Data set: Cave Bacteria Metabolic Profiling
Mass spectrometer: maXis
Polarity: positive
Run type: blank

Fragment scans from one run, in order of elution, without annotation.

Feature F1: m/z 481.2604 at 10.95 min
(97.065, 60)|(121.100, 66)|(130.085, 66)|(135.079, 72)|(144.175, 65)|(152.152, 60)|(155.150, 72)|(163.147, 66)|(255.071, 58)|(311.155, 63)|(330.265, 61)|(389.380, 76)|(391.285, 58)|(403.354, 63)|(416.392, 62)|(441.296, 76)|(447.424, 58)|(481.261, 999)

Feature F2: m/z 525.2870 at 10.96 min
(75.000, 99)|(101.053, 86)|(125.094, 76)|(135.116, 74)|(144.106, 79)|(149.129, 76)|(151.946, 85)|(172.102, 84)|(184.887, 135)|(186.116, 94)|(195.109, 132)|(289.203, 80)|(431.444, 75)|(466.107, 83)|(522.595, 85)|(523.263, 132)|(523.471, 117)|(525.287, 999)

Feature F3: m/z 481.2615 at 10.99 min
(111.077, 70)|(172.094, 166)|(177.047, 63)|(184.888, 178)|(203.145, 84)|(249.109, 75)|(263.040, 70)|(265.146, 72)|(313.188, 68)|(314.290, 64)|(389.298, 63)|(404.764, 65)|(408.223, 71)|(417.378, 70)|(434.294, 63)|(443.685, 77)|(479.239, 94)|(481.260, 999)

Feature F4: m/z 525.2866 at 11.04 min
(112.079, 79)|(133.173, 80)|(144.988, 98)|(148.988, 88)|(166.167, 73)|(179.172, 83)|(184.889, 187)|(247.884, 87)|(254.107, 79)|(367.416, 76)|(387.253, 77)|(397.800, 73)|(427.239, 99)|(481.274, 79)|(481.357, 100)|(522.595, 99)|(523.425, 75)|(525.285, 999)

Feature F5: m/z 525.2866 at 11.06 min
(102.129, 112)|(115.127, 96)|(184.888, 273)|(186.890, 166)|(213.089, 105)|(252.871, 159)|(270.315, 92)|(289.291, 90)|(294.296, 103)|(301.128, 99)|(319.265, 108)|(355.231, 92)|(357.179, 103)|(393.277, 99)|(443.409, 108)|(479.340, 99)|(481.349, 99)|(525.288, 999)

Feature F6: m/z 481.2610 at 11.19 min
(133.082, 75)|(136.063, 78)|(137.060, 65)|(165.006, 72)|(167.142, 84)|(169.103, 67)|(177.167, 76)|(201.102, 64)|(202.084, 68)|(209.159, 70)|(261.248, 85)|(301.139, 67)|(315.190, 88)|(343.222, 67)|(391.368, 79)|(399.278, 85)|(462.424, 69)|(481.261, 999)

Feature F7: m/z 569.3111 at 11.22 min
(184.889, 165)|(198.013, 113)|(202.107, 158)|(226.951, 169)|(242.848, 108)|(252.920, 141)|(283.308, 147)|(284.135, 145)|(284.815, 108)|(296.859, 108)|(301.201, 143)|(311.295, 113)|(331.093, 158)|(342.202, 106)|(376.405, 102)|(492.203, 115)|(553.198, 121)|(569.313, 999)

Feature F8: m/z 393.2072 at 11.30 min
(142.977, 87)|(157.983, 83)|(158.997, 87)|(159.082, 102)|(167.034, 97)|(172.094, 97)|(176.986, 108)|(184.888, 164)|(185.889, 116)|(187.020, 99)|(189.016, 89)|(193.975, 91)|(224.160, 110)|(231.045, 97)|(293.059, 100)|(344.806, 84)|(379.306, 100)|(393.209, 999)

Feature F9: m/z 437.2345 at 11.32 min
(129.099, 68)|(176.068, 80)|(181.056, 83)|(184.890, 223)|(185.888, 69)|(186.016, 80)|(220.063, 121)|(265.069, 76)|(290.798, 68)|(305.935, 75)|(313.329, 80)|(344.789, 83)|(352.199, 68)|(354.800, 72)|(359.119, 97)|(373.388, 91)|(435.217, 69)|(437.233, 999)

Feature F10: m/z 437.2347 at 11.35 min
(112.077, 107)|(119.092, 72)|(134.053, 89)|(147.003, 68)|(158.088, 95)|(161.029, 95)|(184.890, 210)|(185.031, 60)|(191.000, 61)|(193.928, 63)|(194.119, 73)|(214.948, 61)|(215.021, 68)|(253.876, 72)|(348.219, 60)|(391.781, 70)|(418.154, 68)|(437.234, 999)

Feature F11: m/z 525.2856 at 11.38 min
(95.089, 58)|(133.063, 51)|(139.000, 56)|(184.884, 77)|(185.892, 57)|(213.110, 54)|(224.056, 70)|(270.047, 65)|(307.341, 71)|(310.079, 60)|(333.151, 63)|(335.182, 51)|(353.173, 53)|(354.081, 55)|(376.305, 58)|(479.384, 54)|(498.831, 52)|(525.286, 999)

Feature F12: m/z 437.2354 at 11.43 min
(112.975, 64)|(133.878, 81)|(151.151, 79)|(155.059, 69)|(156.978, 64)|(158.079, 76)|(183.108, 105)|(184.888, 230)|(185.013, 76)|(189.000, 62)|(199.058, 67)|(220.801, 76)|(226.949, 74)|(254.912, 92)|(290.886, 76)|(299.186, 64)|(321.015, 92)|(437.235, 999)

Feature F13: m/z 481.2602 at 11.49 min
(90.979, 89)|(145.921, 88)|(161.016, 66)|(170.998, 70)|(172.094, 78)|(178.970, 74)|(184.890, 84)|(187.829, 71)|(198.999, 65)|(254.101, 74)|(262.895, 86)|(303.032, 68)|(318.924, 69)|(331.025, 75)|(393.889, 75)|(417.370, 68)|(439.209, 80)|(481.262, 999)

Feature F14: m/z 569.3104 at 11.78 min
(172.095, 160)|(184.980, 135)|(216.934, 142)|(223.934, 126)|(226.964, 142)|(240.171, 113)|(324.798, 120)|(334.106, 144)|(346.802, 122)|(358.190, 113)|(387.387, 131)|(394.793, 115)|(444.071, 124)|(453.195, 113)|(474.873, 113)|(567.308, 138)|(567.398, 124)|(569.312, 999)

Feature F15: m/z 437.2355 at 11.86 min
(71.920, 99)|(137.162, 97)|(172.098, 85)|(174.990, 85)|(184.885, 87)|(258.908, 84)|(266.077, 85)|(281.154, 98)|(287.809, 87)|(295.806, 92)|(318.941, 91)|(345.871, 131)|(348.026, 87)|(356.221, 95)|(374.307, 95)|(411.854, 89)|(426.730, 85)|(437.238, 999)

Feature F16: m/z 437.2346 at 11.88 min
(129.972, 97)|(159.982, 105)|(160.971, 99)|(162.972, 107)|(171.899, 95)|(176.984, 138)|(180.148, 100)|(184.993, 115)|(205.150, 95)|(210.068, 103)|(283.059, 99)|(294.869, 95)|(304.820, 103)|(320.862, 95)|(364.279, 100)|(382.129, 102)|(417.244, 105)|(437.233, 999)

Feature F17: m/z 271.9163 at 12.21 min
(112.900, 186)|(122.967, 136)|(143.880, 127)|(146.912, 140)|(156.888, 415)|(158.925, 324)|(160.097, 140)|(164.916, 136)|(174.098, 140)|(174.900, 999)|(186.903, 158)|(192.912, 391)|(202.903, 144)|(203.925, 120)|(203.999, 182)|(214.887, 146)|(214.913, 268)|(242.840, 115)

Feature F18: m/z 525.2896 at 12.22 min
(156.893, 188)|(165.182, 103)|(192.007, 113)|(204.934, 105)|(205.943, 120)|(214.916, 259)|(232.928, 242)|(240.914, 105)|(246.865, 130)|(253.237, 107)|(320.826, 119)|(333.957, 142)|(361.769, 104)|(395.081, 108)|(408.814, 108)|(441.121, 224)|(460.131, 110)|(525.287, 999)

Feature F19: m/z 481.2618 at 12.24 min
(106.910, 131)|(174.900, 164)|(188.920, 164)|(214.912, 233)|(230.888, 164)|(232.924, 219)|(236.877, 138)|(248.901, 343)|(264.868, 159)|(284.899, 147)|(285.108, 148)|(306.850, 129)|(313.203, 176)|(316.822, 128)|(335.856, 131)|(385.866, 154)|(450.241, 138)|(481.262, 999)

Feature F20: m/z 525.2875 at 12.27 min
(94.930, 112)|(158.076, 170)|(167.978, 117)|(214.919, 200)|(232.929, 127)|(234.920, 109)|(248.899, 162)|(259.945, 110)|(380.927, 107)|(398.113, 106)|(435.140, 112)|(441.133, 124)|(443.016, 112)|(443.172, 115)|(457.768, 115)|(465.095, 114)|(478.257, 109)|(525.287, 999)

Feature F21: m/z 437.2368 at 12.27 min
(71.027, 133)|(110.072, 207)|(155.128, 155)|(176.036, 131)|(204.857, 139)|(214.919, 187)|(232.926, 253)|(233.885, 137)|(266.911, 181)|(278.869, 139)|(284.349, 139)|(301.777, 135)|(332.854, 141)|(369.339, 139)|(370.807, 135)|(371.673, 157)|(416.851, 137)|(437.234, 999)

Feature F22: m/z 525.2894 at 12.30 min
(143.994, 128)|(192.906, 114)|(214.919, 211)|(232.922, 133)|(284.928, 150)|(289.065, 122)|(296.196, 122)|(370.848, 129)|(371.351, 112)|(378.831, 110)|(389.181, 133)|(403.159, 183)|(407.007, 134)|(437.810, 107)|(451.496, 110)|(459.147, 196)|(477.233, 142)|(525.289, 999)

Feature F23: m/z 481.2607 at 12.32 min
(95.064, 85)|(174.901, 98)|(181.102, 104)|(195.084, 98)|(214.916, 114)|(246.870, 91)|(271.162, 99)|(272.860, 86)|(283.864, 96)|(304.850, 98)|(349.916, 89)|(379.911, 90)|(398.792, 131)|(419.729, 98)|(422.168, 90)|(453.101, 86)|(477.918, 94)|(481.261, 999)

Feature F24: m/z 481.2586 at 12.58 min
(101.071, 105)|(129.101, 100)|(181.093, 122)|(184.105, 113)|(215.187, 106)|(218.915, 105)|(283.188, 111)|(287.065, 105)|(287.890, 116)|(302.832, 102)|(346.814, 102)|(351.327, 102)|(357.858, 106)|(390.995, 103)|(405.797, 117)|(423.194, 106)|(432.275, 125)|(481.261, 999)

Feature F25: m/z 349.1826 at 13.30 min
(103.059, 125)|(107.936, 113)|(117.029, 105)|(144.995, 124)|(165.031, 100)|(186.130, 103)|(200.910, 114)|(201.824, 102)|(209.009, 110)|(218.850, 110)|(222.977, 100)|(228.947, 102)|(229.902, 105)|(235.057, 105)|(236.834, 124)|(277.894, 125)|(285.091, 238)|(349.181, 999)

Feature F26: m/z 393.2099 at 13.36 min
(116.974, 94)|(129.104, 67)|(174.901, 67)|(185.120, 65)|(220.025, 66)|(248.965, 68)|(257.914, 63)|(266.048, 72)|(271.130, 66)|(285.092, 127)|(285.121, 93)|(309.146, 76)|(311.075, 64)|(312.168, 89)|(320.115, 64)|(331.221, 68)|(347.184, 115)|(393.208, 999)

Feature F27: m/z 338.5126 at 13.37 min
(48.049, 182)|(110.070, 854)|(122.065, 167)|(132.823, 196)|(147.112, 303)|(161.108, 160)|(196.949, 165)|(225.141, 179)|(227.743, 179)|(244.168, 267)|(253.059, 221)|(257.902, 184)|(260.950, 162)|(267.166, 167)|(271.074, 999)|(271.916, 204)|(277.159, 182)|(285.071, 165)

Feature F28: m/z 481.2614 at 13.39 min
(115.946, 14)|(129.105, 18)|(153.026, 12)|(172.097, 17)|(211.144, 11)|(247.944, 11)|(285.336, 11)|(309.157, 11)|(315.067, 13)|(347.707, 13)|(349.188, 11)|(401.349, 11)|(422.994, 11)|(443.226, 14)|(447.257, 11)|(460.102, 14)|(479.232, 17)|(481.262, 999)

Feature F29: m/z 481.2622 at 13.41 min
(126.070, 24)|(181.059, 27)|(208.051, 23)|(226.105, 28)|(248.903, 37)|(254.105, 37)|(271.076, 27)|(281.008, 26)|(313.369, 29)|(321.115, 28)|(335.234, 28)|(358.434, 23)|(361.111, 27)|(371.382, 24)|(405.850, 23)|(433.765, 26)|(451.830, 31)|(481.261, 999)

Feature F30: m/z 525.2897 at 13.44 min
(136.070, 32)|(154.071, 28)|(173.132, 28)|(180.031, 27)|(197.128, 37)|(198.129, 29)|(220.123, 27)|(264.026, 30)|(310.995, 27)|(367.406, 29)|(397.345, 27)|(409.832, 35)|(463.191, 27)|(479.071, 29)|(486.212, 28)|(500.882, 39)|(522.286, 28)|(525.290, 999)

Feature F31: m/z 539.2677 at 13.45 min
(197.128, 166)|(201.125, 171)|(233.196, 111)|(290.877, 104)|(304.048, 114)|(314.056, 115)|(338.017, 111)|(344.871, 112)|(367.756, 99)|(389.142, 109)|(391.806, 111)|(395.124, 101)|(425.258, 108)|(430.328, 104)|(493.131, 147)|(497.192, 101)|(523.268, 140)|(539.266, 999)

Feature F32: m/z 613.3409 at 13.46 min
(158.078, 57)|(194.004, 70)|(231.128, 56)|(259.898, 59)|(301.147, 73)|(368.993, 56)|(400.108, 59)|(428.018, 56)|(488.472, 61)|(494.236, 58)|(497.498, 65)|(509.451, 59)|(514.403, 62)|(535.907, 64)|(539.295, 60)|(553.546, 64)|(611.323, 93)|(613.340, 999)

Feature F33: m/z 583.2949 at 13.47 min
(159.098, 186)|(172.095, 271)|(187.141, 178)|(281.062, 166)|(302.082, 166)|(314.010, 233)|(327.660, 191)|(351.149, 171)|(387.181, 166)|(405.134, 201)|(425.361, 188)|(434.809, 178)|(437.421, 171)|(472.750, 181)|(477.203, 178)|(525.293, 246)|(547.813, 183)|(583.296, 999)

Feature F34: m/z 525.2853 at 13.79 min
(225.123, 84)|(239.999, 98)|(248.132, 86)|(264.206, 92)|(277.186, 84)|(286.075, 94)|(301.149, 112)|(326.092, 80)|(341.012, 95)|(343.119, 84)|(370.016, 82)|(411.886, 86)|(453.919, 86)|(478.684, 91)|(480.264, 80)|(495.705, 91)|(523.263, 94)|(525.289, 999)

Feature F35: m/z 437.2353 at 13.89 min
(110.979, 125)|(138.039, 91)|(171.066, 102)|(172.096, 129)|(192.067, 91)|(192.123, 93)|(203.994, 88)|(213.116, 99)|(229.077, 151)|(241.026, 88)|(241.140, 97)|(274.775, 89)|(313.106, 93)|(320.112, 104)|(327.235, 129)|(331.213, 102)|(363.063, 97)|(437.238, 999)

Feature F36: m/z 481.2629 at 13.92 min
(144.993, 110)|(172.959, 92)|(181.096, 102)|(184.078, 119)|(196.955, 116)|(211.023, 89)|(212.093, 102)|(219.059, 97)|(241.915, 103)|(254.050, 92)|(273.091, 95)|(334.143, 100)|(337.827, 90)|(342.913, 110)|(350.977, 90)|(400.931, 90)|(416.012, 98)|(481.261, 999)

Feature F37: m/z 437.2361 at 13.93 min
(155.139, 82)|(174.001, 75)|(187.070, 87)|(194.131, 87)|(211.147, 85)|(222.139, 78)|(227.018, 79)|(229.098, 78)|(240.933, 95)|(258.074, 87)|(265.169, 84)|(271.068, 134)|(298.112, 82)|(320.866, 83)|(323.087, 85)|(333.170, 87)|(434.946, 95)|(437.236, 999)

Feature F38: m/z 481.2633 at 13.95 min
(144.059, 115)|(187.113, 109)|(200.019, 118)|(221.085, 109)|(228.076, 146)|(230.871, 127)|(254.164, 113)|(255.102, 118)|(259.123, 137)|(266.148, 127)|(287.112, 113)|(288.717, 148)|(348.086, 126)|(350.158, 122)|(395.137, 109)|(469.948, 124)|(472.736, 135)|(481.264, 999)

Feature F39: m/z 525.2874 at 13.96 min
(128.957, 86)|(163.157, 81)|(170.061, 80)|(172.131, 78)|(174.943, 72)|(177.090, 75)|(186.122, 78)|(213.128, 72)|(221.162, 86)|(254.082, 82)|(285.113, 74)|(299.761, 77)|(305.043, 80)|(314.894, 82)|(363.178, 120)|(425.787, 76)|(454.521, 108)|(525.287, 999)

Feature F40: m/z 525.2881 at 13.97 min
(112.086, 68)|(183.108, 68)|(198.971, 75)|(222.067, 78)|(247.083, 66)|(271.097, 82)|(298.104, 83)|(299.142, 68)|(312.180, 66)|(341.923, 80)|(354.913, 69)|(366.042, 69)|(370.861, 68)|(407.501, 72)|(440.852, 71)|(477.081, 83)|(479.185, 71)|(525.288, 999)

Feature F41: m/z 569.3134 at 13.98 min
(172.096, 129)|(184.980, 135)|(228.918, 114)|(246.119, 127)|(250.886, 127)|(251.844, 147)|(255.122, 131)|(271.076, 118)|(274.989, 114)|(295.191, 122)|(330.006, 120)|(383.870, 122)|(406.006, 125)|(445.535, 152)|(493.316, 122)|(527.308, 120)|(537.251, 122)|(569.313, 999)

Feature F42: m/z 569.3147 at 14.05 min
(145.027, 89)|(156.986, 91)|(177.053, 79)|(193.027, 74)|(224.143, 81)|(311.174, 82)|(348.045, 77)|(357.874, 94)|(388.139, 100)|(390.017, 83)|(403.140, 85)|(419.266, 86)|(421.141, 95)|(433.033, 78)|(454.797, 85)|(460.158, 82)|(481.124, 81)|(569.316, 999)

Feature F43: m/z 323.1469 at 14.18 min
(54.953, 108)|(91.920, 143)|(118.042, 101)|(135.114, 104)|(142.064, 120)|(155.114, 111)|(166.988, 120)|(174.902, 102)|(185.099, 102)|(214.049, 101)|(215.044, 132)|(226.970, 102)|(245.986, 120)|(251.125, 212)|(252.131, 115)|(293.142, 106)|(321.133, 101)|(323.148, 999)

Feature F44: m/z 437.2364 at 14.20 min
(109.100, 78)|(119.088, 89)|(130.086, 101)|(136.040, 100)|(136.073, 82)|(155.114, 117)|(211.142, 85)|(212.090, 107)|(249.123, 78)|(267.109, 88)|(285.108, 100)|(287.166, 81)|(301.172, 107)|(303.313, 110)|(351.260, 76)|(362.999, 88)|(421.092, 82)|(437.234, 999)

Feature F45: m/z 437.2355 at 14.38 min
(144.102, 73)|(154.071, 81)|(156.086, 87)|(158.084, 80)|(162.992, 85)|(164.930, 78)|(172.096, 76)|(179.075, 78)|(193.119, 73)|(249.148, 101)|(307.206, 80)|(311.135, 99)|(341.233, 90)|(376.098, 109)|(392.731, 106)|(405.289, 106)|(435.211, 74)|(437.237, 999)

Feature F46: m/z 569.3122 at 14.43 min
(146.912, 91)|(148.080, 113)|(162.906, 157)|(172.096, 137)|(204.062, 95)|(206.894, 94)|(216.908, 102)|(240.094, 105)|(254.091, 100)|(267.128, 137)|(273.104, 105)|(287.071, 91)|(287.156, 118)|(315.193, 191)|(365.133, 102)|(462.155, 94)|(492.941, 127)|(569.315, 999)

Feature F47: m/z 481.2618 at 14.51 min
(129.056, 61)|(130.090, 74)|(135.128, 75)|(172.094, 57)|(174.085, 74)|(184.882, 62)|(208.128, 60)|(213.098, 98)|(214.005, 60)|(224.083, 85)|(240.088, 68)|(318.176, 65)|(365.206, 65)|(415.347, 58)|(479.257, 102)|(479.311, 78)|(479.441, 59)|(481.263, 999)

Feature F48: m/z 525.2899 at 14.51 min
(133.089, 73)|(184.886, 191)|(211.141, 61)|(245.163, 85)|(252.863, 75)|(268.114, 84)|(309.227, 74)|(327.174, 66)|(330.049, 64)|(341.269, 75)|(385.254, 63)|(395.184, 61)|(446.324, 92)|(469.410, 63)|(481.939, 75)|(482.392, 68)|(523.467, 81)|(525.288, 999)

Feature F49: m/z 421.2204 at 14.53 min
(48.921, 105)|(105.069, 105)|(146.983, 114)|(158.965, 118)|(179.085, 104)|(190.062, 105)|(215.018, 94)|(237.116, 104)|(244.118, 99)|(299.954, 94)|(321.141, 212)|(349.202, 117)|(350.207, 94)|(356.157, 102)|(373.120, 120)|(419.233, 208)|(419.282, 114)|(421.220, 999)

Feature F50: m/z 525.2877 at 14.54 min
(101.073, 86)|(130.086, 78)|(136.062, 69)|(201.060, 66)|(217.189, 71)|(237.150, 68)|(240.089, 115)|(249.117, 70)|(252.876, 84)|(301.142, 152)|(302.189, 68)|(307.949, 74)|(308.231, 67)|(335.136, 74)|(401.703, 68)|(439.022, 73)|(463.259, 69)|(525.290, 999)

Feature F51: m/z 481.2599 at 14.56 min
(148.119, 73)|(162.997, 55)|(172.096, 83)|(178.989, 61)|(201.161, 86)|(212.085, 61)|(237.150, 65)|(249.116, 58)|(255.119, 85)|(277.083, 75)|(280.911, 61)|(291.212, 61)|(316.986, 61)|(345.235, 66)|(385.191, 69)|(411.253, 77)|(473.255, 57)|(481.261, 999)

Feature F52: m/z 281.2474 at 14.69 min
(93.068, 94)|(95.086, 86)|(109.100, 98)|(121.028, 123)|(137.130, 86)|(149.023, 999)|(149.132, 106)|(150.028, 235)|(151.111, 81)|(157.886, 87)|(163.145, 121)|(164.929, 87)|(165.157, 82)|(169.135, 87)|(171.090, 100)|(171.121, 105)|(204.147, 85)|(219.121, 89)

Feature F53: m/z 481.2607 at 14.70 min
(168.066, 65)|(172.131, 67)|(173.098, 62)|(177.090, 69)|(183.033, 58)|(184.886, 58)|(189.005, 69)|(217.987, 64)|(237.226, 63)|(242.874, 62)|(254.104, 60)|(311.303, 57)|(316.190, 68)|(335.088, 72)|(343.223, 63)|(441.349, 75)|(478.359, 77)|(481.260, 999)

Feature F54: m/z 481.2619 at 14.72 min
(86.890, 90)|(111.121, 90)|(124.083, 74)|(130.081, 82)|(158.081, 119)|(199.089, 71)|(261.888, 81)|(275.105, 84)|(310.206, 77)|(319.216, 67)|(325.827, 80)|(343.222, 128)|(380.214, 70)|(419.384, 81)|(433.330, 71)|(461.211, 76)|(479.272, 75)|(481.261, 999)

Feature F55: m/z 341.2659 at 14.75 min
(95.085, 74)|(107.081, 93)|(133.098, 106)|(145.909, 85)|(151.080, 82)|(151.150, 92)|(162.908, 98)|(164.098, 99)|(183.094, 79)|(195.109, 77)|(196.135, 83)|(209.127, 80)|(211.211, 76)|(265.215, 73)|(294.201, 82)|(297.284, 87)|(326.900, 93)|(341.266, 999)

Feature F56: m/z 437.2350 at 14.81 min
(141.130, 68)|(147.112, 69)|(155.116, 75)|(179.040, 78)|(203.180, 73)|(214.270, 90)|(240.095, 69)|(247.250, 79)|(249.160, 83)|(271.330, 90)|(297.127, 72)|(299.180, 75)|(319.301, 81)|(347.804, 77)|(354.217, 75)|(393.180, 69)|(435.302, 122)|(437.235, 999)

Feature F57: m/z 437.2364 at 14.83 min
(90.065, 67)|(109.069, 60)|(109.102, 65)|(123.077, 68)|(138.979, 55)|(165.962, 76)|(172.095, 53)|(184.159, 57)|(193.193, 50)|(208.094, 55)|(217.192, 50)|(242.299, 67)|(276.115, 58)|(309.192, 53)|(316.180, 57)|(317.322, 51)|(401.043, 55)|(437.236, 999)

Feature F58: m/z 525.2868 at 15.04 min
(158.967, 84)|(159.060, 92)|(174.045, 94)|(184.885, 90)|(187.143, 98)|(190.942, 95)|(201.080, 92)|(214.127, 88)|(218.918, 85)|(247.175, 90)|(252.882, 120)|(268.124, 94)|(284.811, 98)|(320.866, 136)|(339.187, 114)|(339.333, 119)|(346.788, 125)|(525.289, 999)

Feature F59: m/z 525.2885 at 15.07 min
(184.891, 205)|(186.073, 66)|(196.016, 71)|(212.087, 78)|(243.116, 67)|(249.103, 78)|(252.961, 66)|(265.176, 74)|(320.861, 161)|(399.269, 66)|(442.159, 70)|(466.945, 66)|(484.302, 74)|(484.337, 70)|(488.287, 88)|(523.273, 75)|(523.599, 74)|(525.286, 999)

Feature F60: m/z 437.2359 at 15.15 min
(135.080, 93)|(149.021, 262)|(149.044, 100)|(177.127, 76)|(184.887, 378)|(185.884, 89)|(197.052, 83)|(206.157, 79)|(232.086, 81)|(249.103, 84)|(254.129, 90)|(266.145, 73)|(377.154, 73)|(398.265, 80)|(412.750, 73)|(435.218, 87)|(435.251, 73)|(437.235, 999)
